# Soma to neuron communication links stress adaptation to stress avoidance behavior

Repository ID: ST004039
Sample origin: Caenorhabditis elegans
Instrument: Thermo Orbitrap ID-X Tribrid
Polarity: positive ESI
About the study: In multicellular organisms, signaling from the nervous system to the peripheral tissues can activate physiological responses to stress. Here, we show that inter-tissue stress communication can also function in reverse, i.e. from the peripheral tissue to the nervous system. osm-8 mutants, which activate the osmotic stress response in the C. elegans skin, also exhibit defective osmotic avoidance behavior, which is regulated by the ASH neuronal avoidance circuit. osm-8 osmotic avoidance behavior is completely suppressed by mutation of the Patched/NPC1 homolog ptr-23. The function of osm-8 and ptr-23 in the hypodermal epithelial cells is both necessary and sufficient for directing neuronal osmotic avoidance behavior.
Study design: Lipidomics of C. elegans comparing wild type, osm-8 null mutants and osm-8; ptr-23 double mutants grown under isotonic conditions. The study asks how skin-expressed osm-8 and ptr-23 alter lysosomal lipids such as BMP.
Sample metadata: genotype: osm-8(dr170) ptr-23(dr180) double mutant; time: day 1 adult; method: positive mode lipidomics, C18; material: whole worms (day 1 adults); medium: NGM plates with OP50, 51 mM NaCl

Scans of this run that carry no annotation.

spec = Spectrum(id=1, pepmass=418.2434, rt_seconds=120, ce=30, productMz=[88.1122, 72.2219, 271.5588], relInt=[100, 73, 71])

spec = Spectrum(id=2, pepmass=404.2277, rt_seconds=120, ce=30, productMz=[88.1117, 99.0447, 126.0394, 113.0594, 190.0664, 152.1736], relInt=[100, 54, 54, 49, 48, 45])

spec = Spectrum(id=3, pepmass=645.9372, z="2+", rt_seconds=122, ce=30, productMz=[645.9377, 184.0735, 476.3144, 184.1692, 341.2427, 868.5520, 140.1437, 495.3441, 202.1077, 454.3066, 375.7678, 476.8203, 517.3571, 485.2878, 1107.6920, 325.7221, 869.5512, 595.8964, 423.3210, 285.1818, 824.5187, 517.8624, 495.8487, 166.1582, 367.2586, 385.2715, 284.6874, 376.2707], relInt=[100, 30, 22, 17, 16, 16, 15, 14, 13, 12, 11, 10, 9, 9, 8, 8, 7, 7, 6, 6, 6, 6, 6, 6, 5, 5, 5, 4])

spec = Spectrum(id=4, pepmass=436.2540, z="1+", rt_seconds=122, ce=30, productMz=[316.9113, 85.5530, 371.3705, 77.0839, 54.6041, 69.1251], relInt=[100, 92, 86, 81, 81, 78])

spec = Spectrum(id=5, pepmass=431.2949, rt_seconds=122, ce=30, productMz=[123.1169, 202.1081, 312.7142, 431.2918, 102.0913, 285.1799, 119.0851, 238.0610], relInt=[100, 69, 68, 43, 39, 33, 32, 28])

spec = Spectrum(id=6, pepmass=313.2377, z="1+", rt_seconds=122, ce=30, productMz=[313.2337, 91.0543, 181.0842], relInt=[100, 28, 16])

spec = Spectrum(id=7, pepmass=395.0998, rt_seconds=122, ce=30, productMz=[282.9746, 105.0337, 256.9963, 149.0236, 264.9650, 238.9837, 335.3716, 247.8880], relInt=[100, 88, 87, 75, 56, 51, 28, 27])

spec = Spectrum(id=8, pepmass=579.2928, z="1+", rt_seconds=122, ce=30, productMz=[301.1405, 184.0733, 82.0623, 574.9682, 548.2325, 77.9342, 168.1882], relInt=[100, 47, 9, 8, 7, 7, 7])

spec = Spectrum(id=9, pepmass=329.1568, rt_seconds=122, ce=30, productMz=[329.1564, 230.0948, 231.0988, 255.1209, 122.9092, 269.8954], relInt=[100, 87, 74, 68, 58, 50])

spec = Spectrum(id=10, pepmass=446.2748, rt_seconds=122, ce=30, productMz=[88.1120, 269.5067, 142.4538, 187.3787], relInt=[100, 57, 47, 45])

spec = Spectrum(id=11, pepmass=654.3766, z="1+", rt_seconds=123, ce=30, productMz=[184.0732, 86.0967, 185.0766, 85.9890, 213.0826], relInt=[100, 4, 4, 3, 3])

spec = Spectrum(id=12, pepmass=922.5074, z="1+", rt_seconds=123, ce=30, productMz=[184.0731], relInt=[100])

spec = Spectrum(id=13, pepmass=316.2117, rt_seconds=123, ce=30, productMz=[316.2150, 102.0911, 216.1231, 111.0435, 164.1083, 59.0283], relInt=[100, 67, 51, 51, 35, 33])

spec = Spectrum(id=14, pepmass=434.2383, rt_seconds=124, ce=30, productMz=[99.0810, 97.0641, 123.0814, 138.1393, 82.0771], relInt=[100, 100, 85, 75, 75])

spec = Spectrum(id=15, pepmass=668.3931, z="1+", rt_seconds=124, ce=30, productMz=[184.0732], relInt=[100])

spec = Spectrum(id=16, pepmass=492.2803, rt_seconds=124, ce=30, productMz=[363.1718, 65.0383, 123.1159, 147.8233, 111.9452, 92.0958, 427.8371], relInt=[100, 45, 36, 34, 33, 33, 32])

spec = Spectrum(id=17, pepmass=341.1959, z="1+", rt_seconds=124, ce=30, productMz=[209.0782, 183.0632, 50.8823, 74.6333, 195.5679, 71.4453, 119.0855], relInt=[100, 99, 90, 81, 81, 81, 74])

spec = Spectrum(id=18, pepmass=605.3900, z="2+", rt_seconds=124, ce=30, productMz=[605.3946, 216.1226, 184.0735, 1026.6115, 567.3619, 498.3311, 397.7831, 356.7410, 357.6387, 305.5090, 144.4805], relInt=[100, 46, 40, 22, 22, 20, 13, 13, 12, 10, 10])

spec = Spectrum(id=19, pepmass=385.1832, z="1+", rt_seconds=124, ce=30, productMz=[109.0646, 97.0645, 123.0424, 61.0471, 123.0805, 88.1123], relInt=[100, 84, 81, 75, 71, 69])

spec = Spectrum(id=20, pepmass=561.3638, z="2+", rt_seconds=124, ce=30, productMz=[561.3637, 312.7151, 454.3043, 123.1164, 216.1231, 202.1084, 298.2026, 341.2436, 313.2169, 824.5304, 353.7552, 485.2852, 166.1588, 140.1429, 541.3508, 432.7838, 825.5294, 325.7199, 499.3053, 699.4058, 212.1653, 495.3443, 354.2533, 423.3192, 523.5256, 285.1797, 284.1872], relInt=[100, 64, 42, 38, 36, 33, 32, 30, 24, 22, 22, 20, 20, 18, 16, 13, 13, 13, 12, 10, 9, 9, 9, 9, 9, 8, 8])

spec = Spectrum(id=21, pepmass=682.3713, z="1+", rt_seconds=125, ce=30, productMz=[184.0731, 86.0963], relInt=[100, 4])

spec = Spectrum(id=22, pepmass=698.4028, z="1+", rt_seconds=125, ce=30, productMz=[184.0731, 184.0520, 86.0963], relInt=[100, 4, 3])

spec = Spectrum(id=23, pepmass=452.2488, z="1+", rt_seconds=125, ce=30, productMz=[311.2579, 133.0870, 406.6994, 53.0173, 62.9900], relInt=[100, 33, 29, 28, 26])

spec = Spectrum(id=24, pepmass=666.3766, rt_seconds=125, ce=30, productMz=[184.0732, 184.0520], relInt=[100, 4])

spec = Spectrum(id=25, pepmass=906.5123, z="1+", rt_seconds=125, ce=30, productMz=[184.0731], relInt=[100])

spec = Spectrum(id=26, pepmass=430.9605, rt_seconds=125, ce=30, productMz=[123.1166, 202.1064, 312.7147, 109.1343, 284.6859, 123.0803, 98.8654, 220.0871, 315.1068, 124.0711, 102.0915, 121.1023], relInt=[100, 59, 50, 43, 39, 37, 36, 33, 33, 32, 32, 32])

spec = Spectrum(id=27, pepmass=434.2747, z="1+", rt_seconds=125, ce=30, productMz=[97.0647, 124.4681, 90.1663, 94.0194], relInt=[100, 90, 87, 85])

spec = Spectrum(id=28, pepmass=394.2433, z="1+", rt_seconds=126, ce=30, productMz=[282.9739, 105.0333, 256.9939, 238.9860, 301.2067, 51.0135, 220.8061, 100.0823], relInt=[100, 87, 66, 44, 38, 38, 36, 36])

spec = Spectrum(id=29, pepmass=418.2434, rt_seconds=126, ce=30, productMz=[88.1120, 113.0601, 97.0649, 171.1366, 137.0943, 132.0769, 400.3455, 67.9582], relInt=[100, 90, 86, 86, 82, 79, 78, 71])

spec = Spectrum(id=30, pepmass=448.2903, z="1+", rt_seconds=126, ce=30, productMz=[85.0283, 88.1120, 99.0437, 134.1760, 102.1287, 109.1014, 83.0852, 288.0800], relInt=[100, 73, 55, 43, 42, 40, 36, 36])

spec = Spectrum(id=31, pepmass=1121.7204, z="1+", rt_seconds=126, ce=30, productMz=[1121.7101, 298.2014, 166.1591, 989.6730, 216.1237, 706.4982, 581.3776, 423.3266, 943.7977, 140.1432, 802.7249, 440.8540], relInt=[100, 39, 34, 25, 22, 22, 17, 17, 17, 15, 15, 12])

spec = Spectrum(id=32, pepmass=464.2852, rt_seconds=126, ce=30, productMz=[102.1277, 101.6765, 66.6696, 288.6798, 106.6680, 116.7905, 65.4899, 92.3245, 93.8739], relInt=[100, 97, 90, 87, 87, 84, 84, 83, 80])

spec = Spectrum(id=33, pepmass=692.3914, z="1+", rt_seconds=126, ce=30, productMz=[184.0731, 86.0966], relInt=[100, 4])

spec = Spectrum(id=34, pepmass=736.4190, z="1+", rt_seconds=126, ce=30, productMz=[184.0730, 86.0964], relInt=[100, 4])

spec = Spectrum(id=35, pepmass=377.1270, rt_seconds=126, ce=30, productMz=[279.0543, 297.0620, 123.0808, 113.0589, 261.7541, 146.9413, 233.2598, 358.7634, 304.8807, 152.1088], relInt=[100, 40, 38, 26, 26, 25, 23, 23, 22, 21])

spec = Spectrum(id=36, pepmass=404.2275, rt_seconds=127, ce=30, productMz=[50.9778, 337.8783, 50.2352, 82.3762, 299.1975], relInt=[100, 92, 90, 90, 87])

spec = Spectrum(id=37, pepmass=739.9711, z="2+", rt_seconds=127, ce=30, productMz=[184.0733, 739.9700, 1012.5956, 186.0805, 589.8790, 589.3871, 202.1087, 673.9910, 191.8202, 451.0314, 159.1060, 605.1998, 470.5518, 185.0780], relInt=[100, 55, 9, 8, 8, 8, 7, 7, 7, 7, 7, 6, 6, 6])

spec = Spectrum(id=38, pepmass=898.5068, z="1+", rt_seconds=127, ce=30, productMz=[184.0730, 185.0766], relInt=[100, 5])

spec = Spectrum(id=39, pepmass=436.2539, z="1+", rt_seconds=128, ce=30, productMz=[99.0435, 97.0650, 113.0598, 50.0754, 53.9360, 73.0921, 184.0729], relInt=[100, 95, 91, 87, 81, 80, 78])

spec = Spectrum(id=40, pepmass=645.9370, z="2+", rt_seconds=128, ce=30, productMz=[645.9355, 184.0731, 476.3194, 140.1434, 868.5537, 184.1696, 341.2445, 595.8914, 495.3430, 185.0769, 495.8466, 517.8532, 202.1098, 1290.7781, 250.7761, 232.7717, 255.5129], relInt=[100, 79, 23, 22, 15, 14, 12, 12, 11, 8, 8, 8, 7, 7, 7, 6, 6])

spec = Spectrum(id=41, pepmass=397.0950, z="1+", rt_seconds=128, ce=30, productMz=[258.9912, 105.0333, 119.0855, 240.9809, 284.9695, 67.9259, 391.3442], relInt=[100, 97, 65, 51, 49, 43, 36])

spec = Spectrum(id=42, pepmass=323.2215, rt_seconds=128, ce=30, productMz=[149.0233, 83.0489, 52.2402, 123.1171, 71.4828, 57.1111, 79.2935], relInt=[100, 42, 26, 24, 23, 22, 22])

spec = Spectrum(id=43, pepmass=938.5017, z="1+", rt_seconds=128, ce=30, productMz=[184.0731, 185.0764], relInt=[100, 4])

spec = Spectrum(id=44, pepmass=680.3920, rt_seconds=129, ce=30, productMz=[184.0732, 86.0961, 184.0522, 104.1067], relInt=[100, 5, 4, 3])

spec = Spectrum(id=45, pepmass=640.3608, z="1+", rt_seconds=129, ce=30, productMz=[184.0731], relInt=[100])

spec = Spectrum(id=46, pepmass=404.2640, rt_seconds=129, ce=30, productMz=[113.0604, 184.0734, 88.1115, 99.0437, 352.6502], relInt=[100, 60, 56, 55, 51])

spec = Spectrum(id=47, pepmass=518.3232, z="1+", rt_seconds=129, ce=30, productMz=[184.0729, 104.1067, 55.0326, 123.0800, 155.0719, 67.0092], relInt=[100, 58, 13, 12, 10, 9])

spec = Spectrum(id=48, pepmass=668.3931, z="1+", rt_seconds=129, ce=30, productMz=[184.0731, 86.0963], relInt=[100, 4])

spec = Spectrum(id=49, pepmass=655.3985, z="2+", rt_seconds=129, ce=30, productMz=[184.0733, 655.3943, 216.1235, 758.5038, 185.0766, 804.7601, 609.5904, 219.0483, 150.7019, 433.6439], relInt=[100, 31, 20, 8, 8, 8, 6, 6, 6, 6])

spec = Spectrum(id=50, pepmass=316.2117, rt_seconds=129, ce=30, productMz=[316.2138, 298.2734, 102.0912, 216.1229, 53.0167, 160.1098, 151.0444, 183.9617], relInt=[100, 64, 59, 52, 42, 39, 37, 33])

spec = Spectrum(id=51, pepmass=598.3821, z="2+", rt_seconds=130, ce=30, productMz=[598.3853, 246.1333, 476.3184, 334.7281, 868.5633, 184.1697, 202.1077, 375.7670, 326.2262, 476.8242, 285.1819, 548.8473, 184.0719, 284.1820], relInt=[100, 65, 30, 19, 19, 18, 18, 18, 15, 15, 14, 14, 14, 11])
